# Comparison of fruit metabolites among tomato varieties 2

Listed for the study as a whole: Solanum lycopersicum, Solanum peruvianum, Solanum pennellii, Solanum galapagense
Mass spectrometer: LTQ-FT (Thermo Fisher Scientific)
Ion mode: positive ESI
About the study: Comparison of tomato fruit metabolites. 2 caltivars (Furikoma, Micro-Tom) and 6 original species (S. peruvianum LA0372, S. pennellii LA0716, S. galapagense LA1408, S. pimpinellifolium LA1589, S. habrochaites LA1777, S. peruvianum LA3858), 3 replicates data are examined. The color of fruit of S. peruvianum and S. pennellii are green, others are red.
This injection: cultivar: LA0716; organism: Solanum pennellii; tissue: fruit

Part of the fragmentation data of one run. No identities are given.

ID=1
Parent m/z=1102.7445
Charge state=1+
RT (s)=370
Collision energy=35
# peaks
    339.327  4
    340.165  3
    357.389  2
    372.216  5
    391.309  3
    456.254  3
    485.268  19
    486.330  20
    487.165  4
    504.438  3
    505.313  5
    514.282  6
    515.494  2
    518.421  2
    536.365  2
    537.361  2
    599.392  2
    607.284  8
    608.312  5
    633.203  3
    647.272  17
    648.265  29
    665.274  64
    666.237  100
    746.215  5
    859.940  3
    891.735  6
    892.385  13
    893.259  9
    923.464  2
    971.279  10
    989.388  8
    1043.490  4
    1044.387  24
    1074.457  4
    1084.569  53
$$$$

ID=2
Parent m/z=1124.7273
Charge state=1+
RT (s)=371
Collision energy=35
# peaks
    722.722  1
    820.619  5
    881.368  5
    991.817  1
    1013.801  8
    1066.692  100
    1067.751  25
    1096.431  5
    1097.732  6
    1106.653  19
$$$$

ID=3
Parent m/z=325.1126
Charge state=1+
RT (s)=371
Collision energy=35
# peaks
    97.087  1
    127.108  9
    145.018  11
    162.924  17
    193.013  2
    199.065  2
    211.019  1
    216.992  4
    223.059  4
    229.142  1
    240.856  2
    247.116  5
    252.960  13
    258.151  5
    258.995  16
    270.985  33
    288.330  30
    289.024  100
    307.114  8
$$$$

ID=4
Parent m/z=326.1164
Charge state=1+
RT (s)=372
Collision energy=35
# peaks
    127.111  5
    128.009  4
    145.157  3
    145.861  2
    163.083  6
    163.927  6
    200.165  4
    212.086  2
    223.978  2
    229.964  1
    248.108  6
    254.017  12
    264.244  1
    270.054  4
    272.172  18
    282.017  26
    289.285  12
    289.959  100
    308.287  3
$$$$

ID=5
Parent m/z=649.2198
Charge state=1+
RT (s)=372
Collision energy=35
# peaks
    223.129  5
    224.902  2
    242.987  1
    246.943  2
    253.142  2
    271.077  6
    287.236  2
    288.950  13
    306.900  6
    324.999  100
    355.320  2
    484.503  3
    486.788  20
$$$$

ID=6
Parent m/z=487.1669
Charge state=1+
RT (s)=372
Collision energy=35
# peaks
    145.093  4
    199.061  1
    207.123  1
    210.852  1
    223.191  2
    229.152  2
    231.294  1
    235.199  1
    253.089  1
    258.145  2
    259.188  5
    271.008  11
    272.996  2
    284.139  2
    287.049  2
    288.896  34
    306.198  6
    307.122  2
    324.981  100
    338.196  2
    420.368  2
    469.459  1
    470.478  1
$$$$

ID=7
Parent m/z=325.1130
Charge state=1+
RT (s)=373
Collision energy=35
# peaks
    127.140  7
    145.008  9
    163.028  14
    192.881  2
    199.084  2
    211.025  2
    216.880  2
    222.936  3
    228.971  2
    240.909  1
    247.079  4
    252.962  11
    258.897  16
    268.264  1
    271.095  28
    288.143  9
    288.831  100
    306.970  6
$$$$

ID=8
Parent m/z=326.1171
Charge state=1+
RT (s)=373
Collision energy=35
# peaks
    98.092  1
    127.034  7
    145.084  10
    145.972  3
    162.871  5
    163.979  11
    212.106  1
    217.188  2
    223.865  3
    226.092  1
    230.101  3
    248.075  5
    254.124  10
    258.251  1
    268.245  1
    269.220  6
    270.141  4
    272.083  27
    282.130  19
    289.279  26
    289.982  100
    308.147  3
$$$$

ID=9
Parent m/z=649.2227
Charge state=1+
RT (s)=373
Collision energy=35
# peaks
    205.177  3
    234.930  7
    252.977  8
    258.941  10
    271.162  10
    272.102  2
    288.764  25
    325.056  100
    433.146  2
    450.326  1
    485.762  2
    493.336  10
    605.533  2
    621.474  5
    631.494  5
$$$$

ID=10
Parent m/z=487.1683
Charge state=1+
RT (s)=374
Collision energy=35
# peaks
    216.135  2
    241.156  1
    253.012  2
    259.152  1
    270.884  2
    286.832  4
    288.770  17
    306.785  2
    324.282  17
    324.986  100
    342.802  2
    356.982  4
    382.956  1
    388.984  2
    396.952  1
    426.312  2
    431.342  5
    442.029  2
$$$$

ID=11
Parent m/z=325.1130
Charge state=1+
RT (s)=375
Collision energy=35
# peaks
    97.096  1
    127.064  7
    145.035  9
    162.928  14
    192.891  1
    199.154  2
    211.207  1
    217.047  3
    223.035  3
    228.992  2
    240.966  1
    247.115  3
    252.988  9
    258.766  15
    268.198  1
    270.979  27
    288.818  100
    306.959  6
$$$$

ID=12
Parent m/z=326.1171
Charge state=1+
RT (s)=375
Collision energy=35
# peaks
    145.068  3
    162.963  6
    164.022  5
    193.002  2
    200.150  3
    208.101  1
    217.760  1
    224.129  3
    236.214  3
    254.276  11
    258.725  4
    260.011  12
    268.301  2
    269.189  4
    270.128  6
    271.935  27
    277.963  1
    282.103  28
    289.053  12
    289.862  100
    308.222  5
$$$$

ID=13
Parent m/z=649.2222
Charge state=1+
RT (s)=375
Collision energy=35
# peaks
    207.105  13
    223.179  6
    235.037  22
    259.198  10
    270.813  10
    289.075  30
    324.984  100
    336.037  15
    337.261  5
    468.439  14
    486.886  42
    586.125  23
    633.463  9
$$$$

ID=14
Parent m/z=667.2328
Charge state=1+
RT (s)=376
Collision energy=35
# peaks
    286.981  9
    290.255  20
    300.102  17
    324.946  100
    342.814  12
    487.324  18
    505.023  18
    569.118  16
    629.926  75
    647.835  14
    648.989  16
    649.607  6
    650.558  10
$$$$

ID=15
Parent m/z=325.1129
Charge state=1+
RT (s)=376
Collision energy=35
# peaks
    97.034  1
    127.041  6
    145.057  9
    162.979  13
    192.894  1
    199.123  2
    216.978  2
    223.064  3
    229.046  2
    247.155  4
    252.981  11
    257.911  2
    258.899  13
    268.128  3
    271.067  25
    288.764  100
    307.090  6
$$$$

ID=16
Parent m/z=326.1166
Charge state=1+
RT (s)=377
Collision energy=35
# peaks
    128.111  3
    145.102  8
    162.913  5
    164.165  8
    166.074  1
    222.958  3
    224.259  1
    230.141  1
    236.159  2
    242.066  1
    247.046  1
    248.202  2
    253.985  8
    258.985  2
    260.057  16
    269.139  9
    272.178  20
    282.133  19
    289.952  100
    308.275  4
    316.856  2
$$$$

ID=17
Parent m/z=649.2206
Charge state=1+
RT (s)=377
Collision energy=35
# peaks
    253.134  9
    271.158  5
    288.787  42
    307.116  19
    324.858  100
    424.255  6
    429.276  11
    450.204  14
    487.006  30
    504.733  21
    632.321  6
$$$$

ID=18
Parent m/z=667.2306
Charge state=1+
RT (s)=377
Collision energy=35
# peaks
    324.913  27
    326.656  65
    367.408  36
    451.503  23
    487.793  21
    500.810  9
    505.291  10
    521.236  56
    533.185  100
    560.717  31
    577.619  17
$$$$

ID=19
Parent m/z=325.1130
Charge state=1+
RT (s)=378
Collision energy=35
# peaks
    127.152  8
    145.032  13
    163.023  19
    192.969  2
    199.169  2
    211.082  1
    217.034  4
    222.906  3
    229.145  2
    241.037  2
    247.144  4
    253.028  10
    258.096  2
    258.783  17
    268.190  2
    269.207  2
    271.024  32
    288.255  23
    288.906  100
    307.065  8
$$$$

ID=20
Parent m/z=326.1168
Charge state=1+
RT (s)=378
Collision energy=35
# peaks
    127.120  4
    128.078  4
    145.043  5
    146.123  4
    163.089  7
    164.045  10
    193.933  1
    199.152  1
    218.015  2
    223.967  3
    242.060  1
    248.083  3
    253.307  2
    254.169  8
    259.160  4
    260.045  6
    264.332  1
    269.083  8
    270.237  7
    272.074  26
    282.096  11
    289.184  12
    289.901  100
    307.924  9
$$$$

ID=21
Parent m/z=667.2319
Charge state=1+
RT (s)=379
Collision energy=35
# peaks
    203.061  26
    220.912  47
    254.786  10
    318.094  38
    325.126  33
    396.797  16
    423.145  22
    487.063  47
    505.398  26
    506.782  45
    521.338  52
    545.937  15
    558.753  47
    607.445  52
    613.253  31
    625.911  43
    630.961  22
    647.605  15
    648.633  100
    649.768  79
$$$$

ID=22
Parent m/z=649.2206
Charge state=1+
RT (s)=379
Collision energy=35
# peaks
    203.979  48
    289.090  53
    325.180  24
    389.160  22
    397.312  27
    499.397  100
    561.074  93
$$$$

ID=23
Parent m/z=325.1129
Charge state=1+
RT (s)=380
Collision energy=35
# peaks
    97.062  1
    127.067  7
    145.019  10
    162.925  16
    192.906  1
    199.102  2
    211.025  1
    216.894  2
    223.088  2
    225.059  1
    229.104  2
    247.082  4
    252.964  8
    258.014  2
    258.959  13
    268.238  5
    269.168  2
    271.016  27
    288.790  100
    306.963  7
$$$$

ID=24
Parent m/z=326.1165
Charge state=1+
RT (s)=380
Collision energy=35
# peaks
    96.969  2
    127.088  5
    128.122  4
    145.087  10
    146.023  7
    146.872  1
    163.021  14
    164.030  8
    200.088  2
    206.095  1
    214.165  1
    217.275  2
    223.952  4
    226.119  1
    236.081  2
    241.901  1
    248.128  4
    254.080  13
    259.053  5
    259.964  12
    264.040  2
    268.232  1
    269.208  11
    270.201  9
    271.955  30
    282.156  17
    283.120  3
    287.829  2
    289.326  26
    290.040  100
    307.960  14
$$$$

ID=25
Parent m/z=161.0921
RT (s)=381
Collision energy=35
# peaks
    90.024  100
    115.139  25
    143.091  68
$$$$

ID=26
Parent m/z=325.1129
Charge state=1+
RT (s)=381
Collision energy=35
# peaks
    127.120  7
    144.972  12
    163.038  17
    192.929  1
    199.127  2
    211.088  1
    216.884  4
    223.189  3
    229.184  2
    240.877  2
    247.055  5
    253.080  14
    259.083  10
    268.169  14
    269.200  4
    270.979  32
    279.094  1
    289.025  100
    306.980  10
$$$$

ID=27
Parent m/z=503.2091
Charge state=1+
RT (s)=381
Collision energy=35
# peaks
    161.124  100
    323.179  2
    341.021  3
    412.868  1
    484.877  8
$$$$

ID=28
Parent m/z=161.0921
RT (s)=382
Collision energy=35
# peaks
    90.123  100
    115.180  23
    133.023  51
    143.057  65
    144.281  3
$$$$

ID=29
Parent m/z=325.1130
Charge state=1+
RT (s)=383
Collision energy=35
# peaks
    109.133  1
    127.125  10
    145.063  12
    163.021  19
    192.794  2
    199.165  2
    211.038  1
    212.207  1
    216.929  3
    223.151  4
    229.083  2
    235.063  1
    237.188  1
    240.854  2
    247.114  4
    252.982  9
    257.905  1
    258.807  16
    268.132  33
    269.189  8
    271.006  33
    278.975  1
    282.102  1
    288.310  16
    288.928  100
    306.949  9
$$$$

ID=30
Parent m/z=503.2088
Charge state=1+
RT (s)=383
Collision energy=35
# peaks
    161.112  100
    323.255  4
    340.869  2
    484.936  6
$$$$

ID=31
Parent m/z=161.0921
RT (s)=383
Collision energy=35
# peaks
    90.149  100
    115.166  42
    132.454  10
    133.107  49
    143.128  84
    144.265  8
$$$$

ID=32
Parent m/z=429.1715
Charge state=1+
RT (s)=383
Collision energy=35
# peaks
    144.915  15
    165.163  14
    177.090  31
    191.039  5
    201.137  23
    211.982  10
    231.213  7
    267.184  70
    299.946  100
    302.213  6
    309.206  22
    312.838  21
    318.369  38
    320.719  12
    331.138  12
    339.250  5
    340.959  10
    349.341  15
    353.237  7
    354.081  15
    362.118  37
    367.215  5
    369.239  37
    384.045  31
    386.281  32
    393.014  46
    394.400  4
    410.139  60
    411.145  97
    421.324  52
$$$$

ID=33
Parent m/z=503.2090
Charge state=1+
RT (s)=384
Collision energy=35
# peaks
    161.104  100
    322.935  5
    340.793  3
    484.946  1
$$$$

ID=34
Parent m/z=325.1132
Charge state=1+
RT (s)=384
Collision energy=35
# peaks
    97.074  2
    127.061  7
    145.084  13
    163.023  16
    192.833  1
    199.177  2
    211.024  2
    212.092  2
    217.062  1
    223.092  3
    229.189  1
    237.165  2
    244.169  2
    247.158  4
    252.987  9
    259.083  9
    268.192  62
    269.291  14
    271.145  24
    282.159  1
    288.801  100
    306.986  10
$$$$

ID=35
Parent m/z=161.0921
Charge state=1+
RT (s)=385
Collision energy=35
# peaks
    90.116  100
    115.036  31
    133.004  46
    143.048  72
    144.182  10
$$$$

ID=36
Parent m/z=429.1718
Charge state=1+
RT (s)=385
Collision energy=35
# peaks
    195.099  10
    232.284  19
    248.193  34
    263.143  20
    267.043  46
    269.189  44
    292.949  11
    296.172  16
    299.238  9
    300.006  17
    322.745  23
    370.055  68
    375.173  53
    384.195  54
    411.149  71
    412.332  100
$$$$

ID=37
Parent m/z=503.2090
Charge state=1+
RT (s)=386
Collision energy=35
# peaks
    161.149  100
    323.000  4
    340.866  4
$$$$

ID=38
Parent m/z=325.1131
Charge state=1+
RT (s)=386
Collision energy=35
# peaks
    109.108  1
    127.011  13
    145.045  18
    163.001  28
    192.805  2
    199.101  1
    205.042  1
    206.998  1
    212.098  3
    216.911  4
    223.099  4
    229.040  3
    235.106  1
    237.088  3
    244.171  3
    247.158  5
    253.040  12
    257.930  3
    258.855  17
    261.153  1
    268.139  90
    269.189  20
    270.999  39
    282.066  1
    288.328  29
    289.021  100
    306.368  1
    307.168  8
$$$$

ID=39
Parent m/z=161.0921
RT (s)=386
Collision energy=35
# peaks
    90.087  100
    115.104  26
    133.120  44
    143.055  68
    144.169  21
$$$$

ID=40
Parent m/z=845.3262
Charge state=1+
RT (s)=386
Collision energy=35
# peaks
    692.903  62
    787.538  100
$$$$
